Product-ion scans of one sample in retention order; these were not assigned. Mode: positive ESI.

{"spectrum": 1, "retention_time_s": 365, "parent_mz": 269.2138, "masses": [105.0438,107.0595,109.0758,119.0615,131.0626,133.0784,143.0641,145.0792,147.0959,156.0719,157.0810,159.0967,161.1123,171.0978,173.1140,175.1287,185.1142,187.1301,199.1315,213.1479,227.1635,269.2138], "heights": [386,259,219,801,436,403,490,724,409,225,758,815,308,649,512,204,565,300,632,637,258,1000]}

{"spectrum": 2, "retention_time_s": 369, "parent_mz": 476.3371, "masses": [95.0585,121.0772,124.9673,142.9794,172.0819,181.0880,190.0937,199.0992,215.1033,224.1093,293.1330,324.2113,324.7134,343.1858,344.1894,361.1973,362.2009,379.2088,416.2182,417.2212,434.2287,473.2849], "heights": [83,43,92,61,344,1000,275,57,87,53,43,378,197,497,135,260,64,73,155,53,43,51]}

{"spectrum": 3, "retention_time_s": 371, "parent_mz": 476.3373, "masses": [95.0585,124.9671,142.9799,172.0820,181.0878,190.0937,215.1035,224.1093,293.1304,324.2112,324.7122,343.1857,344.1897,361.1967,362.2007,379.2086,416.2191], "heights": [62,75,58,284,1000,224,74,54,49,288,129,469,91,203,45,47,86]}

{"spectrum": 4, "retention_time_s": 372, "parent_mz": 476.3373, "masses": [93.0428,95.0583,107.0597,119.0620,124.9666,161.1122,172.0829,181.0874,190.0939,199.1005,215.1041,324.2116,324.7136,343.1851,344.1894,344.3434,345.3436,361.1955,362.2001,379.2057,416.2172,476.3380], "heights": [81,131,108,81,112,78,367,1000,293,113,94,411,199,683,179,465,108,369,118,91,229,81]}

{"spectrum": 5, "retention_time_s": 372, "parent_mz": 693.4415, "masses": [291.1536,325.1752,327.2184,343.1859,344.1882,345.1899,361.1969,371.1815,371.2491,372.1843,372.2537,385.2270,386.2309,387.1752,387.2398,389.1936,389.2588,390.1962,407.2049,408.2087,425.2157,693.4434], "heights": [66,49,72,1000,214,52,196,530,165,149,48,79,92,56,56,642,85,164,748,162,92,149]}

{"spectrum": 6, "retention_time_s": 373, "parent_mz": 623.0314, "masses": [289.9324,331.9446,351.9521,393.9636,413.9711,415.9657,455.9836,457.9777,475.9893,477.9858,540.0038,541.0047,558.0154,623.0317], "heights": [47,75,56,165,100,85,117,49,151,296,816,82,244,1000]}

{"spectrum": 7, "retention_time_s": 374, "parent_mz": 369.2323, "masses": [81.0405,93.0422,95.0579,105.0429,107.0598,109.0762,119.0615,121.0772,123.0923,131.0626,133.0779,135.0935,145.0787,147.0950,157.0805,159.0972,161.1127,309.2082,327.2197,328.2236,329.2267,369.2330], "heights": [80,62,75,73,118,71,109,98,70,42,100,73,95,48,41,76,81,128,1000,308,47,64]}

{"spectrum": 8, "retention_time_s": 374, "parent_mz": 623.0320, "masses": [289.9326,331.9444,333.9404,351.9521,353.9459,393.9639,413.9712,415.9679,455.9821,457.9810,475.9898,477.9859,478.9854,540.0035,541.0062,558.0154,623.0319], "heights": [42,81,39,61,41,183,117,96,162,52,173,293,39,850,91,273,1000]}

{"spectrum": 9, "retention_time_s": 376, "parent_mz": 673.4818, "masses": [309.2089,310.2121,325.2025,327.2199,328.2238,355.2168,356.2201,367.2153,369.2324,370.2360,371.2405,671.3900], "heights": [1000,221,57,530,122,537,139,50,822,164,46,62]}

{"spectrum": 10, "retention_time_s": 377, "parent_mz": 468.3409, "masses": [98.9577,154.9898,294.3046,295.3082,312.3157,313.3191,392.2865,448.3138,466.3242], "heights": [46,68,1000,227,242,56,78,54,87]}

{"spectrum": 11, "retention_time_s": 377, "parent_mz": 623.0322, "masses": [289.9330,331.9457,351.9515,393.9643,413.9708,415.9674,455.9837,457.9793,475.9894,477.9865,478.9839,540.0040,541.0057,558.0153,623.0321], "heights": [50,92,50,156,109,87,141,50,175,289,38,769,84,260,1000]}

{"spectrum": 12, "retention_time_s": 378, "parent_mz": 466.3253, "masses": [154.9899,294.3046,295.3081,312.3162,313.3196,392.2858,448.3147,466.3246], "heights": [56,1000,252,249,61,56,50,83]}

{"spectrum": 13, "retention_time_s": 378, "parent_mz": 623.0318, "masses": [269.9245,289.9314,331.9445,351.9518,353.9485,393.9646,413.9716,415.9666,455.9826,457.9785,475.9886,477.9857,540.0039,541.0063,558.0153,623.0316], "heights": [40,46,70,66,42,170,108,94,142,52,172,295,802,102,248,1000]}

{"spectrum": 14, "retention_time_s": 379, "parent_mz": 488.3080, "masses": [120.9417,145.9765,176.9741,194.9865,365.2948,427.2520,445.2634,446.2677,447.2790,488.3062], "heights": [73,53,331,61,46,75,1000,230,73,58]}

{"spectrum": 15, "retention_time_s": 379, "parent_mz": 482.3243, "masses": [95.0583,136.0499,150.0672,184.0518,343.1843,344.1938,344.2895,358.2995,359.3003,360.3009,361.1960,379.1622,397.1797,404.2976,418.3222,420.2891,420.3286,422.3019,423.3030,424.2966,461.2415,482.3230], "heights": [62,97,61,94,147,63,74,386,111,86,80,75,60,62,382,64,81,1000,366,71,90,895]}

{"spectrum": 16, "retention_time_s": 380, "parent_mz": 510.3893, "masses": [86.0682,104.0811,105.0845,124.9762,184.0554,185.0587,510.3892], "heights": [113,1000,66,208,753,45,691]}

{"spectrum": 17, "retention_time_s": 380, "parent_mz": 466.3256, "masses": [154.9898,294.3046,295.3086,312.3165,313.3225,392.2838,448.3139,463.2367,464.2319,466.3244], "heights": [66,1000,224,284,51,57,69,75,155,85]}

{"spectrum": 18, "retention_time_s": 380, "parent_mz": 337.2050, "masses": [81.0407,107.0608,111.0565,119.0657,123.0918,144.0638,145.0786,147.0945,149.0742,157.0864,158.0262,173.0811,185.0602,296.3244,335.1738,337.2065], "heights": [60,103,98,46,42,55,58,95,48,94,46,46,44,43,44,1000]}

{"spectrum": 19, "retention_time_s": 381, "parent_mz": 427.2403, "masses": [104.0806,107.0602,112.9674,121.0769,133.0768,162.9268,180.9400,184.0553,192.9380,210.9505,240.0196,254.9801,258.0284,275.1631,284.1674,293.1755,296.0468,343.1850,361.1962,367.2162,369.2295,427.2387], "heights": [226,91,116,108,94,99,157,562,157,95,84,131,142,261,245,100,127,287,127,505,99,1000]}

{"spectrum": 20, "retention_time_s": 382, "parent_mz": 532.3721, "masses": [86.0682,104.0810,146.9608,473.2969,474.3004,475.3013,532.3719], "heights": [41,222,59,1000,254,40,152]}

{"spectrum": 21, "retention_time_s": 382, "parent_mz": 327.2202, "masses": [119.0601,131.0632,133.0770,135.0943,145.0800,147.0945,157.0809,159.0966,171.0966,185.1138,199.1282,325.2039,327.2185], "heights": [53,43,75,44,74,42,44,75,50,64,52,1000,362]}

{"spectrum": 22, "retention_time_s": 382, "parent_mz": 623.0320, "masses": [289.9325,325.2042,331.9447,351.9522,353.9464,393.9640,413.9711,415.9661,455.9828,457.9802,475.9908,477.9859,540.0038,541.0069,558.0152,623.0312], "heights": [51,314,89,67,43,192,112,98,165,57,168,330,850,99,272,1000]}

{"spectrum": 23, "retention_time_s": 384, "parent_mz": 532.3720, "masses": [86.0686,104.0808,146.9602,473.2966,474.2994,475.3045,532.3707], "heights": [54,191,63,1000,233,49,137]}

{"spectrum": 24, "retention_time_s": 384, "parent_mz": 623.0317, "masses": [289.9323,291.9283,325.2040,331.9447,351.9524,393.9646,395.9586,413.9709,415.9685,455.9838,457.9802,475.9900,477.9853,540.0046,541.0068,558.0156,623.0316], "heights": [59,37,42,90,62,166,44,95,100,156,48,168,316,793,84,248,1000]}

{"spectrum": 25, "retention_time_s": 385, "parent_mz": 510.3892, "masses": [86.0678,104.0808,105.0842,124.9765,166.0426,184.0554,185.0577,510.3891], "heights": [103,1000,73,215,45,817,49,642]}

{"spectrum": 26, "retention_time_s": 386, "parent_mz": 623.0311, "masses": [104.0806,289.9326,331.9450,351.9517,353.9475,393.9653,413.9720,415.9677,455.9835,457.9808,475.9903,477.9856,540.0049,541.0063,558.0159,608.3604,623.0320], "heights": [45,42,82,51,37,147,99,88,139,47,140,272,699,85,232,40,1000]}

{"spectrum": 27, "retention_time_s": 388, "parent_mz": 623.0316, "masses": [289.9319,323.1887,324.1916,325.2040,327.2200,331.9450,341.1993,351.9518,353.9462,393.9645,395.9610,413.9716,415.9660,455.9830,457.9799,475.9907,477.9861,540.0042,541.0065,558.0148,623.0315], "heights": [58,224,46,141,159,87,48,67,40,184,37,101,120,148,52,197,324,847,97,292,1000]}

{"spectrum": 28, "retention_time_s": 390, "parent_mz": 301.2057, "masses": [91.0264,93.0425,95.0584,105.0440,107.0600,109.0405,119.0617,121.0781,131.0621,133.0787,135.0945,143.0639,145.0796,147.0944,157.0806,159.0960,161.1119,171.0982,173.0775,173.1124,185.1158,187.1294], "heights": [325,636,536,813,777,283,852,823,608,624,552,411,1000,483,528,713,306,339,452,387,290,364]}

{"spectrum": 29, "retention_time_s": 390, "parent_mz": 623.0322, "masses": [289.9327,325.2042,331.9440,351.9522,393.9648,413.9708,415.9675,455.9839,457.9784,475.9891,477.9860,540.0038,541.0063,558.0145,623.0316], "heights": [39,46,71,61,169,113,96,130,45,157,291,814,84,238,1000]}

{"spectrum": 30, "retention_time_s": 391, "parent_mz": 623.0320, "masses": [289.9320,331.9444,351.9511,353.9490,393.9651,413.9719,415.9668,455.9829,457.9774,475.9899,477.9861,478.9840,540.0052,541.0071,558.0146,623.0320], "heights": [44,92,67,39,174,125,114,160,52,163,292,41,789,82,269,1000]}

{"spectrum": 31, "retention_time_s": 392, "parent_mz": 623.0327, "masses": [289.9330,331.9462,351.9514,353.9474,393.9653,413.9718,415.9675,455.9848,457.9797,475.9907,477.9862,540.0047,541.0089,558.0161,623.0316], "heights": [60,97,62,35,188,115,103,157,42,175,293,786,79,240,1000]}

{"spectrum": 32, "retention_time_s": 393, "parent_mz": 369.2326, "masses": [93.0432,105.0434,107.0597,109.0759,119.0622,121.0770,131.0628,133.0794,135.0944,145.0787,147.0944,157.0810,159.0969,161.1137,171.0976,213.1484,309.1629,309.2079,327.2189,328.2251,367.2174,369.2343], "heights": [134,217,271,114,211,140,104,241,159,153,145,105,198,198,111,142,103,218,1000,213,228,730]}

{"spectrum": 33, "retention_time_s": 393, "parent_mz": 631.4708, "masses": [325.2042,327.2201,328.2238,329.2315], "heights": [132,1000,240,50]}

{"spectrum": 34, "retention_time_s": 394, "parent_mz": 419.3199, "masses": [98.9518,119.0591,128.9949,137.0467,145.0797,218.1320,291.1518,336.3145,343.1917,356.2850,357.2343,373.2493,417.2576,419.3201], "heights": [57,50,71,170,53,74,99,106,165,60,49,52,48,1000]}

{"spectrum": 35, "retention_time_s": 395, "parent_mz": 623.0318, "masses": [289.9335,331.9449,351.9517,393.9651,413.9722,415.9674,455.9834,457.9804,475.9889,477.9861,540.0038,541.0063,558.0162,623.0320], "heights": [54,96,67,173,111,92,142,56,182,306,770,88,236,1000]}

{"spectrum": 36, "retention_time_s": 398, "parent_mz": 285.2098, "masses": [81.0408,91.0267,93.0421,95.0581,105.0438,107.0597,109.0753,119.0613,121.0770,131.0626,133.0782,135.0941,143.0638,145.0791,147.0949,157.0807,159.0966,161.0760,161.1122,171.0981,173.1141,285.2102], "heights": [392,302,414,374,783,616,306,945,554,360,663,340,374,561,466,448,775,504,321,328,347,1000]}

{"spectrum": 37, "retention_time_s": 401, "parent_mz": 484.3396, "masses": [136.0507,146.9869,150.0674,178.1017,206.1346,338.3335,360.3158,361.3190,409.2926,410.2980,411.2990,419.3181,440.2819,441.2843,481.3312,481.8321,484.3395], "heights": [40,133,21,13,17,36,305,69,178,96,18,14,47,16,17,12,1000]}

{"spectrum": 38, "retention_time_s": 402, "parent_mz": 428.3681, "masses": [84.9998,86.0040,144.0804,267.2552,369.2924,370.2964,428.3683], "heights": [886,44,137,53,176,44,1000]}

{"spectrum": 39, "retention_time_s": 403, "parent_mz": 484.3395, "masses": [136.0506,146.9872,150.0683,178.1019,206.1367,220.1527,276.2176,338.3352,360.3159,361.3203,362.3241,409.2915,410.2991,411.2984,440.2812,481.3316,481.8318,484.3391], "heights": [46,142,29,12,26,22,13,25,300,72,15,180,110,15,38,13,14,1000]}

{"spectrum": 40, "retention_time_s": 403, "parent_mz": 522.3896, "masses": [86.0675,104.0806,124.9760,166.0418,181.0079,184.0546,185.0594,224.0897,240.0853,241.0898,483.3384,519.2595,520.2589,522.3895], "heights": [150,690,311,60,296,906,55,38,224,37,59,189,97,1000]}

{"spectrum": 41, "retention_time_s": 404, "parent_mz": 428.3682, "masses": [84.9999,86.0025,144.0806,267.2554,343.1846,369.2294,369.2916,370.2947,428.3685], "heights": [879,46,151,38,72,53,205,44,1000]}

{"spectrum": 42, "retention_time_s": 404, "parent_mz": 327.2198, "masses": [93.0424,105.0456,107.0591,110.0367,119.0619,121.0776,133.0798,135.0947,143.0657,145.0795,147.0950,149.1112,157.0804,159.0944,161.1128,171.0963,187.1294,199.1317,213.1465,269.2121,325.2030,327.2199], "heights": [52,57,64,86,94,58,72,41,59,67,113,60,73,99,40,73,41,114,59,82,111,1000]}

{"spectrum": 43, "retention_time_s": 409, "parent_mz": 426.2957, "masses": [84.9995,123.0416,130.0067,138.0297,139.0383,152.0473,166.0638,194.0966,208.1140,222.1307,278.2027,292.2152,306.2300,334.2647,346.2970,347.2995,362.2958,363.3000,367.2200,369.2324,411.2718,426.2957], "heights": [46,12,15,73,28,20,43,14,16,18,11,10,11,10,53,15,183,43,12,10,33,1000]}

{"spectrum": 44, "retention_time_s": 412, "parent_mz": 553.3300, "masses": [121.0411,121.0774,133.0782,143.0634,145.0799,157.0808,169.0808,171.0978,181.0829,183.0984,195.1002,196.1067,197.1155,207.1003,209.1134,211.1317,221.1167,223.1319,225.1481,235.1334,237.1484,553.3278], "heights": [327,365,475,324,340,504,465,485,334,441,355,438,488,330,378,1000,318,349,428,380,314,567]}

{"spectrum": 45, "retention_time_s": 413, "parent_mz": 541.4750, "masses": [95.0583,107.0597,109.0758,119.0615,121.0768,123.0930,133.0784,135.0939,145.0795,147.0956,149.1114,159.0962,161.1121,163.1281,173.1136,175.1293,187.1305,199.1313,201.1472,215.1634,269.2140,541.4745], "heights": [349,394,398,392,472,291,332,438,281,462,367,412,577,260,395,389,305,280,329,315,263,1000]}

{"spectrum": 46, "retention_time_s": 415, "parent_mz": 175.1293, "masses": [79.0199,91.0268,93.0407,105.0437,107.0588,115.0282,116.0354,117.0444,118.0542,119.0614,120.0633,128.0395,129.0467,130.0510,131.0629,132.0681,133.0786,143.0648,144.0670,145.0806,160.1041,175.1317], "heights": [71,674,98,1000,146,140,100,552,99,683,70,126,339,113,625,125,397,180,79,408,104,115]}

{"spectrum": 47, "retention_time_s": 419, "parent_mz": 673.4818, "masses": [327.2203,328.2233,369.2325,370.2359], "heights": [294,55,1000,234]}

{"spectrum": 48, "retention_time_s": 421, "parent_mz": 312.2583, "masses": [93.0423,95.0581,105.0433,107.0595,119.0610,121.0773,123.0928,133.0784,135.0943,137.1099,145.0791,147.0955,149.1111,159.0966,161.1121,163.1272,173.1130,175.1285,187.1303,201.1471,215.1633,271.2298], "heights": [462,139,193,866,219,333,197,249,1000,483,202,348,772,286,396,195,218,237,196,144,190,619]}

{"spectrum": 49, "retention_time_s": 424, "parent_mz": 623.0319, "masses": [289.9322,331.9449,351.9527,353.9478,393.9637,413.9711,415.9660,455.9825,457.9807,475.9898,477.9858,478.9854,540.0039,541.0067,558.0150,623.0317], "heights": [54,96,63,41,174,116,125,141,50,197,299,38,841,107,243,1000]}

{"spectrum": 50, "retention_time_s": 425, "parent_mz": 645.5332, "masses": [262.2404,264.2563,265.2575,280.2510,281.2557,327.2204,328.2242,339.1845,341.2001,342.2049,343.2199,500.4800,501.4830,502.4948,503.4989,504.5003,518.4904,519.4952,520.5054,521.5122,522.5193,643.4299], "heights": [260,833,104,374,82,661,147,263,469,91,99,433,103,1000,353,95,356,170,974,383,200,135]}

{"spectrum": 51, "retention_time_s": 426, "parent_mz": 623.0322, "masses": [289.9325,331.9438,351.9514,393.9639,413.9715,415.9667,455.9841,457.9793,475.9910,477.9855,540.0041,541.0065,558.0158,623.0314], "heights": [44,77,60,148,93,92,113,44,162,278,776,87,225,1000]}

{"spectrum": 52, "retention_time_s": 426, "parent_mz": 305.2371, "masses": [81.0410,93.0424,95.0586,105.0434,107.0596,109.0752,119.0611,121.0762,123.0932,131.0625,133.0785,135.0928,145.0797,147.0954,149.1115,157.0804,159.0963,161.1127,171.0971,173.1140,175.1304,187.1305], "heights": [434,431,499,634,631,470,1000,723,286,332,537,336,444,289,280,296,524,476,194,268,283,276]}

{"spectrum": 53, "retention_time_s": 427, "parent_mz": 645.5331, "masses": [262.2386,263.2440,264.2558,265.2567,280.2516,327.2215,328.2237,339.1843,340.1891,341.1993,342.2002,343.2161,500.4801,501.4809,502.4955,503.4991,518.4918,519.4907,520.5054,521.5085,522.5190,643.4309], "heights": [333,94,773,152,440,406,115,262,91,245,112,130,427,141,1000,346,402,171,900,396,259,189]}

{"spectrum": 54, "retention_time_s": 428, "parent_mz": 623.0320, "masses": [289.9318,331.9443,351.9521,393.9645,413.9705,415.9666,455.9834,457.9799,475.9902,477.9860,540.0035,541.0062,558.0156,623.0313], "heights": [38,69,52,161,93,103,131,49,159,273,749,82,238,1000]}

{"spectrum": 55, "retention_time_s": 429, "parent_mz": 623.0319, "masses": [289.9326,331.9455,351.9516,353.9483,393.9646,413.9707,415.9662,455.9831,457.9775,475.9902,477.9866,540.0046,541.0060,558.0155,623.0311], "heights": [41,84,55,36,135,84,108,132,45,144,248,783,74,222,1000]}

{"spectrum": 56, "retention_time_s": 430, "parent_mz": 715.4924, "masses": [83.0577,149.1116,184.0558,251.2245,307.2879,325.2655,326.2619,351.2189,352.2249,369.2324,370.2361,392.2873,393.2909,411.2443,412.2476,412.2819], "heights": [43,46,363,82,45,407,45,224,75,1000,221,60,44,381,97,57]}

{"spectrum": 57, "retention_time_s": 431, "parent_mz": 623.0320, "masses": [269.9237,289.9330,290.9155,331.9447,351.9515,393.9645,395.9570,413.9705,415.9663,455.9827,457.9782,475.9901,477.9856,540.0045,541.0064,558.0160,623.0317], "heights": [40,52,35,91,67,166,35,108,109,158,47,193,341,797,89,273,1000]}

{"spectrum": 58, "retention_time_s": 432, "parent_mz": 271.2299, "masses": [81.0408,91.0263,93.0423,95.0578,105.0441,107.0603,109.0751,119.0611,121.0770,123.0940,131.0641,133.0784,135.0928,145.0793,147.0958,149.1113,159.0969,161.1122,173.1147,175.1286,213.1478,271.2302], "heights": [335,390,721,375,614,1000,328,890,625,349,301,537,436,846,850,610,730,437,452,384,469,391]}

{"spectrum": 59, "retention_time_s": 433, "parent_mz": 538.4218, "masses": [86.0677,104.0810,105.0837,124.9772,184.0549,185.0574,361.1974,538.4213], "heights": [58,1000,44,120,689,81,46,656]}

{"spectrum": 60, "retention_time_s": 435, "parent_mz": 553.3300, "masses": [121.0409,121.0767,133.0782,143.0634,145.0780,157.0806,159.0965,169.0823,171.0979,183.0976,193.0820,196.1069,197.1161,207.0995,209.1160,211.1315,223.1330,225.1483,237.1499,263.1302,319.1949,553.3284], "heights": [384,488,556,442,358,593,365,464,608,373,404,917,556,397,469,1000,510,372,356,358,544,851]}

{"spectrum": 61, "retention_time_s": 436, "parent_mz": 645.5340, "masses": [121.0776,262.2401,264.2567,265.2605,280.2526,327.2203,328.2219,339.1842,341.1994,343.1846,500.4789,501.4842,502.4951,503.5005,504.5021,518.4917,519.4956,520.5060,521.5086,522.5228,523.5267,643.4350], "heights": [86,306,830,122,322,504,126,245,269,102,599,200,832,440,117,498,198,1000,334,434,141,273]}

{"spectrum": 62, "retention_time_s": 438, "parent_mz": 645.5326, "masses": [262.2407,264.2565,265.2592,280.2505,281.2554,327.2206,328.2264,339.1844,341.2015,342.2025,343.2167,500.4804,501.4833,502.4955,503.4966,518.4910,519.4953,520.5062,521.5051,522.5223,523.5259,643.4291], "heights": [322,671,101,327,90,692,104,363,258,91,97,428,185,837,317,448,230,1000,289,398,174,142]}

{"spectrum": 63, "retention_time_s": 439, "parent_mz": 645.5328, "masses": [262.2411,264.2560,265.2587,280.2507,281.2553,327.2206,328.2234,339.1843,341.2010,343.2140,500.4778,501.4841,502.4956,503.4979,518.4901,519.4952,520.5071,521.5098,522.5197,523.5254,642.5578,643.4310], "heights": [396,788,124,402,98,707,132,300,256,109,406,141,896,360,517,152,1000,296,553,235,104,210]}

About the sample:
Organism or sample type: Sarcophyton glaucum
MS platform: maXis
Preparation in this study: Dried coral extracted with dichloromethane-methanol (1:1); reverse-phase C18 LC, ESI positive mode on a Bruker maXis QTOF.
Study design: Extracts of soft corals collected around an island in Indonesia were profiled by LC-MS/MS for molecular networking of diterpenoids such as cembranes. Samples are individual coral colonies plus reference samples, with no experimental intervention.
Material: soft coral, dried
Extract: dichloromethane-methanol (1:1)
Method: C18 reverse phase, ESI positive, maXis
Setting: marine, 5-30 m depth
Project: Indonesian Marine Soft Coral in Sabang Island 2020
